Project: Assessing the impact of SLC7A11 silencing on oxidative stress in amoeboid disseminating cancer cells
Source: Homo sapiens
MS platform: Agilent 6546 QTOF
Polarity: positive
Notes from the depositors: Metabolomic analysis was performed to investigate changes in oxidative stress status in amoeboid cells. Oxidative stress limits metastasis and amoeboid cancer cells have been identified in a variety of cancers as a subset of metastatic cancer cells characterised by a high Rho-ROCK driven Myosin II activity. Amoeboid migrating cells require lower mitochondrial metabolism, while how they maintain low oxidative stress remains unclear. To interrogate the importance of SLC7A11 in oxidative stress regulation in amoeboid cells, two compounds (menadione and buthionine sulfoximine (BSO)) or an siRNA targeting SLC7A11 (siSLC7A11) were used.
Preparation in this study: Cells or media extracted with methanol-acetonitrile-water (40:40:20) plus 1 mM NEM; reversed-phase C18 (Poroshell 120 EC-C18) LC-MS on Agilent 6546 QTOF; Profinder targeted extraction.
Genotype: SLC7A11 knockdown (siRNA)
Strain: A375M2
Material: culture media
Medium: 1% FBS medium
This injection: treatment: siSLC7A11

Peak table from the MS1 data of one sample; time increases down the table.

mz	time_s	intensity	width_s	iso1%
827.154	569	3.2e4	6	35
106.064	569	3.1e4	7	-
289.173	569	2.7e4	5	-
105.044	569	2.6e4	8	-
108.055	569	2.5e4	8	-
696.998	569	2.1e4	8	22
279.132	569	2.1e4	7	-
118.064	569	2.0e4	8	-
657.208	569	1.9e4	6	35
162.090	569	1.6e4	8	-
118.040	569	1.3e4	7	-
322.135	569	1.2e4	7	-
133.051	569	1.2e4	6	-
197.088	569	8.4e3	12	-
145.064	569	8.2e3	6	-
300.153	569	7.9e3	8	-
137.058	569	7.5e3	7	-
673.174	569	7.1e3	6	41
233.126	569	7.1e3	7	-
116.048	569	6.7e3	7	-
1041.063	569	6.2e3	8	59
300.164	569	6.0e3	6	-
564.998	569	5.9e3	9	-
566.840	569	5.7e3	66	-
208.095	569	5.3e3	5	-
146.059	570	2.3e4	8	16
130.158	570	1.8e4	6	-
957.310	570	1.7e4	5	47
372.119	570	1.6e4	6	-
505.058	570	1.3e4	8	33
849.130	570	1.1e4	7	51
391.078	570	1.1e4	9	24
117.056	570	1.1e4	8	-
865.100	570	8.3e3	7	54
613.244	570	8.0e3	6	-
251.100	570	7.7e3	6	-
301.083	570	7.5e3	8	-
195.111	570	7.4e3	10	-
718.975	570	7.3e3	9	-
160.074	570	6.8e3	6	-
1171.221	570	5.6e3	5	59
679.189	570	5.5e3	6	-
144.064	571	2.4e4	10	-
593.212	571	1.8e4	5	35
893.314	571	1.6e4	4	-
763.160	571	1.6e4	5	32
571.221	571	1.5e4	5	45
696.532	571	1.1e4	5	42
527.048	571	8.6e3	9	-
108.080	571	7.7e3	7	-
244.094	571	7.5e3	6	-
291.093	571	6.8e3	11	-
921.311	571	6.8e3	4	-
215.137	572	3.0e4	7	14
141.065	572	2.9e4	6	-
101.070	572	1.7e4	7	-
857.318	572	1.6e4	5	53
144.100	572	1.3e4	7	-
829.321	572	1.3e4	4	-
615.195	572	1.2e4	5	-
290.100	572	1.0e4	6	28
609.179	572	1.0e4	5	-
128.069	572	9.1e3	10	-
327.083	572	8.2e3	6	-
785.136	572	7.4e3	5	-
152.069	572	7.3e3	8	-
367.063	572	7.2e3	9	-
115.085	572	7.0e3	7	-
374.914	572	6.4e3	17	-
197.378	572	6.1e3	6	-
124.074	573	3.3e4	7	-
303.069	573	2.1e4	5	-
545.185	573	2.0e4	5	27
507.226	573	1.9e4	5	34
699.166	573	1.7e4	4	-
765.328	573	1.7e4	5	42
479.022	573	1.7e4	7	22
809.292	573	1.6e4	4	39
311.106	573	1.5e4	7	23
179.116	573	1.4e4	7	-
494.988	573	1.2e4	6	-
113.070	573	1.2e4	8	-
787.307	573	1.2e4	4	-
441.063	573	1.0e4	6	-
197.362	573	1.0e4	5	-
619.170	573	9.5e3	5	-
633.002	573	9.0e3	7	-
453.205	573	8.6e3	6	-
152.996	573	8.3e3	11	-
1073.397	573	8.2e3	4	-
267.063	573	7.8e3	6	-
721.145	573	7.5e3	5	-
142.085	573	6.6e3	5	-
861.293	573	6.2e3	4	-
795.132	573	5.9e3	5	-
879.301	573	5.8e3	4	-
432.276	573	5.7e3	6	-
555.175	574	3.5e4	5	32
815.307	574	2.3e4	5	44
561.190	574	2.0e4	5	28
155.080	574	1.9e4	8	-
110.059	574	1.8e4	8	-
731.136	574	1.5e4	5	-
797.300	574	1.3e4	4	44
539.198	574	1.1e4	6	-
577.156	574	1.1e4	5	-
841.264	574	1.1e4	5	-
819.280	574	1.1e4	4	34
281.090	574	8.6e3	5	-
753.114	574	7.0e3	4	-
571.168	574	6.6e3	4	-
1057.419	574	6.3e3	4	-
162.049	574	5.6e3	4	-
489.013	575	3.9e4	6	15
169.095	575	3.1e4	7	12
583.173	575	3.1e4	5	26
247.109	575	3.0e4	6	-
202.051	575	2.2e4	6	-
139.085	575	1.8e4	6	-
847.279	575	1.8e4	5	42
199.106	575	1.7e4	6	-
230.112	575	1.5e4	7	-
857.267	575	1.3e4	4	45
555.218	575	1.3e4	5	32
176.072	575	1.1e4	6	-
473.035	575	9.8e3	6	-
615.146	575	9.5e3	4	-
664.974	575	9.4e3	7	-
879.250	575	9.3e3	4	-
153.064	575	8.2e3	6	-
763.107	575	8.0e3	4	-
199.069	575	7.5e3	6	-
359.055	575	7.5e3	5	-
873.235	575	6.9e3	4	-
144.080	575	6.9e3	9	-
335.042	575	5.5e3	4	-
313.050	576	1.9e4	5	-
587.147	576	1.3e4	5	-
510.993	576	1.3e4	6	-
333.137	576	9.7e3	5	-
207.042	576	7.7e3	7	-
526.959	576	6.7e3	6	-
110.974	576	5.9e3	16	-
532.977	576	5.7e3	6	-
135.969	576	5.4e3	7	-
686.952	576	5.4e3	6	-
216.121	577	2.7e4	8	16
340.257	577	1.2e4	6	-
194.116	577	1.0e4	5	-
558.180	577	6.9e3	12	-
272.184	577	6.2e3	5	-
422.137	578	1.9e4	7	-
611.480	578	1.7e4	5	35
669.485	578	1.4e4	4	45
170.116	578	1.1e4	7	-
633.463	578	9.6e3	5	-
246.932	578	6.1e3	41	-
277.077	578	5.4e3	4	-
218.909	579	5.6e3	27	-
147.090	580	1.6e4	6	-
266.136	580	1.3e4	5	26
136.930	580	7.0e3	25	-
451.211	581	1.3e4	7	28
492.193	581	1.1e4	6	-
109.942	581	8.2e3	30	-
320.850	581	5.7e3	17	-
236.898	582	3.6e4	23	-
102.925	582	2.8e4	26	-
214.926	582	1.3e4	21	-
774.254	582	5.6e3	4	-
196.035	583	1.3e4	7	-
239.965	583	8.3e3	28	-
594.362	583	7.2e3	5	77
282.891	583	5.5e3	19	-
428.826	584	1.5e4	31	-
413.247	584	5.7e3	4	-
298.868	585	1.4e4	20	-
117.930	585	1.3e4	24	-
196.915	585	1.2e4	18	-
187.095	585	1.2e4	6	-
476.303	585	1.1e4	5	-
240.121	586	2.4e4	5	11
126.126	586	6.5e3	17	-
375.063	586	5.9e3	5	-
213.071	586	5.4e3	7	-
198.939	587	1.5e4	31	-
450.807	587	7.6e3	22	-
235.073	587	6.8e3	5	-
316.976	588	1.7e4	6	-
322.994	588	1.4e4	6	22
245.057	588	1.1e4	10	-
218.888	588	1.0e4	24	-
247.073	588	8.3e3	10	-
513.104	589	3.4e4	10	-
169.074	589	2.0e4	6	-
258.880	589	8.3e3	20	-
304.885	589	5.8e3	17	-
116.940	590	2.2e4	29	-
215.124	590	2.2e4	10	11
619.410	590	1.2e4	5	-
174.877	590	6.0e3	27	-
110.008	590	5.9e3	43	-
434.842	591	9.7e3	32	-
118.946	591	7.2e3	24	-
374.901	591	6.2e3	35	-
385.242	592	3.7e4	5	19
209.127	592	7.9e3	7	-
495.237	593	1.3e4	7	18
300.215	593	1.1e4	5	-
425.272	593	5.6e3	8	-
528.196	594	1.5e4	18	-
413.248	594	7.5e3	6	-
343.127	594	6.8e3	5	-
102.942	594	6.3e3	16	-
242.031	594	6.2e3	31	-
334.219	595	2.5e4	5	25
239.123	595	1.4e4	6	-
422.102	595	1.3e4	11	22
520.329	595	8.8e3	5	-
140.949	595	6.6e3	29	-
252.863	596	8.2e3	29	-
309.128	596	7.4e3	13	-
237.003	596	6.4e3	13	-
100.021	596	5.8e3	8	-
281.094	596	5.6e3	7	-
382.925	597	2.3e4	12	-
245.057	597	1.6e4	11	-
388.942	597	1.5e4	10	-
126.935	597	1.5e4	26	-
350.982	597	6.5e3	9	-
420.173	597	5.8e3	4	-
176.970	598	3.4e4	29	-
473.103	598	3.4e4	7	19
366.959	598	3.1e4	8	9
125.026	598	2.9e4	11	-
157.016	598	1.7e4	11	-
180.928	598	1.2e4	29	-
625.147	598	1.2e4	5	-
327.076	598	9.3e3	8	-
114.127	598	8.7e3	5	-
479.121	598	8.6e3	7	-
215.021	598	7.7e3	11	-
540.985	598	6.7e3	7	-
305.082	598	6.6e3	8	-
397.169	598	6.6e3	13	-
534.968	598	5.8e3	9	-
771.173	598	5.7e3	8	-
478.132	598	5.6e3	10	-
383.030	598	5.4e3	11	-
169.016	599	1.5e4	11	-
210.042	599	1.3e4	12	-
109.049	599	8.2e3	15	-
619.131	599	8.2e3	7	-
287.000	599	5.7e3	9	-
284.108	599	5.5e3	7	-
114.036	600	2.7e4	6	-
322.173	600	2.6e4	5	20
130.085	600	2.3e4	5	-
217.062	600	1.6e4	5	-
509.214	600	1.5e4	7	27
204.133	600	9.9e3	6	-
519.155	600	7.6e3	5	-
695.117	600	6.5e3	5	-
525.171	600	6.1e3	5	-
360.120	600	5.7e3	6	-
385.241	601	3.9e4	5	23
465.094	601	2.5e4	6	30
247.109	601	2.4e4	5	-
443.113	601	2.1e4	7	19
510.994	601	2.0e4	7	18
147.111	601	1.8e4	5	-
199.052	601	1.4e4	10	-
471.111	601	1.3e4	6	-
203.080	601	1.2e4	5	-
284.144	601	9.4e3	5	-
220.041	601	9.1e3	5	-
110.070	601	6.4e3	5	-
427.135	601	6.4e3	5	-
767.189	601	5.6e3	5	-
449.116	601	5.6e3	4	-
623.155	601	5.4e3	5	-
189.068	601	5.3e3	5	-
490.172	602	3.7e4	5	46
227.101	602	3.6e4	6	15
313.051	602	3.3e4	6	14
139.085	602	2.3e4	6	-
615.146	602	2.2e4	6	25
593.163	602	1.9e4	6	27
587.147	602	1.8e4	5	43
529.070	602	1.7e4	10	26
609.129	602	1.6e4	6	32
199.106	602	1.5e4	6	-
889.240	602	1.5e4	5	47
535.086	602	1.5e4	10	26
110.059	602	1.4e4	6	-
202.051	602	1.4e4	7	-
247.072	602	1.4e4	11	-
201.067	602	1.4e4	11	-
359.032	602	1.3e4	25	-
218.010	602	1.3e4	11	-
207.042	602	1.3e4	7	-
199.070	602	1.2e4	7	-
153.064	602	1.1e4	5	-
705.031	602	1.1e4	11	-
526.960	602	1.1e4	7	-
664.975	602	1.1e4	6	-
532.977	602	9.9e3	7	-
176.072	602	9.2e3	7	-
911.224	602	9.1e3	4	-
761.173	602	8.8e3	4	-
267.118	602	8.8e3	7	-
763.109	602	8.3e3	5	-
473.036	602	7.7e3	5	-
905.206	602	7.6e3	4	-
518.290	602	7.5e3	6	-
359.054	602	6.5e3	5	-
495.023	602	6.1e3	6	-
517.007	602	6.1e3	7	-
769.183	602	6.1e3	5	-
727.010	602	6.0e3	9	-
571.171	602	5.7e3	5	-
475.028	602	5.5e3	5	-
153.101	602	5.5e3	5	-
913.215	602	5.4e3	4	-
686.954	602	5.4e3	6	-
105.044	603	1.4e4	7	-
295.124	603	1.1e4	5	-
335.041	603	9.2e3	7	-
393.973	603	8.1e3	8	-
539.263	603	7.7e3	7	-
520.105	603	6.7e3	6	-
174.021	603	6.1e3	13	-
447.137	604	1.5e4	4	-
1146.956	604	8.2e3	5	125
597.190	605	2.4e4	4	-
569.191	605	2.3e4	4	-
869.296	605	1.7e4	4	-
591.172	605	1.6e4	4	-
875.311	605	1.5e4	4	-
725.259	605	1.2e4	3	-
453.155	605	9.6e3	5	-
703.276	605	7.6e3	5	-
1147.445	605	7.6e3	7	-
585.284	605	7.1e3	5	-
577.197	605	5.8e3	4	-
1155.431	605	5.6e3	4	-
425.156	606	2.1e4	8	27
515.020	606	1.8e4	7	-
409.178	606	1.1e4	8	-
731.277	606	9.6e3	6	49
336.119	606	8.4e3	16	-
110.095	606	7.9e3	7	-
1003.380	606	7.0e3	7	-
1136.476	606	6.2e3	6	76
901.828	606	5.9e3	5	-
220.933	607	3.8e4	11	-
749.177	607	3.7e4	6	27
125.070	607	3.5e4	7	-
317.085	607	3.5e4	6	13
224.027	607	3.2e4	7	-
183.111	607	3.2e4	7	10
502.150	607	3.0e4	5	32
879.350	607	2.9e4	7	93
1129.459	607	2.6e4	5	67
868.361	607	2.3e4	7	84
176.065	607	2.1e4	7	-
1113.482	607	1.7e4	5	78
771.159	607	1.6e4	6	38
813.379	607	1.6e4	5	56
890.342	607	1.5e4	7	89
474.151	607	1.4e4	7	35
758.284	607	1.4e4	5	49
211.386	607	1.4e4	7	-
774.254	607	1.3e4	5	-
780.271	607	1.3e4	4	38
521.036	607	1.2e4	6	-
281.078	607	1.2e4	7	-
211.402	607	1.2e4	7	-
668.998	607	1.2e4	7	-
765.143	607	1.2e4	6	-
499.054	607	1.1e4	6	-
793.141	607	1.1e4	6	-
477.064	607	1.1e4	7	-
867.310	607	1.0e4	5	-
595.207	607	1.0e4	4	-
752.271	607	1.0e4	5	-
1071.261	607	9.9e3	5	54
457.070	607	9.1e3	15	-
1049.281	607	8.8e3	5	-
799.159	607	8.7e3	4	-
898.819	607	8.7e3	7	-
1021.281	607	8.6e3	5	-
845.320	607	8.3e3	5	-
1052.376	607	8.0e3	4	-
996.430	607	7.9e3	4	90
124.074	607	7.5e3	6	-
755.190	607	7.3e3	5	-
496.132	607	7.0e3	6	-
589.188	607	7.0e3	5	-
690.981	607	6.9e3	6	-
